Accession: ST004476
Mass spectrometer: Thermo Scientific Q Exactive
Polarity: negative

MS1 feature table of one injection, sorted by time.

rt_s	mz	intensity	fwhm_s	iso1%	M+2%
709	171.027	1.2e5	29	-	-
710	114.056	4.0e5	22	9	-
710	118.005	2.8e5	93	-	-
711	239.194	2.8e5	7	-	-
711	237.061	2.1e5	30	-	-
712	363.098	1.8e5	17	10	-
712	253.066	1.5e5	6	-	-
712	238.963	1.1e5	3	-	-
712	453.116	1.1e5	8	-	-
713	431.134	3.5e5	7	21	-
713	273.052	2.2e5	8	-	-
713	207.081	1.6e5	8	-	-
713	83.014	1.2e5	3	-	-
713	177.040	3.3e5	33	-	-
714	101.061	7.1e5	75	-	-
714	148.062	1.4e5	356	-	-
714	99.009	3.4e5	23	-	-
714	179.134	2.8e5	3	-	-
714	96.962	1.3e5	55	-	-
716	193.035	3.1e5	30	-	-
716	179.131	2.2e5	2	-	-
716	336.050	1.5e5	12	-	-
716	239.193	1.1e5	2	-	-
717	278.981	1.6e5	14	-	-
718	178.978	2.0e5	5	-	-
719	125.018	6.5e5	9	-	-
719	98.007	2.0e5	9	-	-
719	144.066	2.5e5	18	-	-
719	228.081	3.1e5	9	-	-
721	223.020	1.2e5	76	-	-
722	119.947	1.7e5	49	-	-
722	143.991	1.4e5	48	-	-
723	255.047	1.4e5	25	-	-
725	102.056	7.7e5	24	-	-
726	240.036	1.3e5	22	-	-
728	256.082	1.4e5	10	-	-
729	212.093	4.4e5	11	12	-
733	129.019	2.8e5	26	-	-
735	162.960	1.6e5	43	-	-
735	101.981	1.6e5	46	-	-
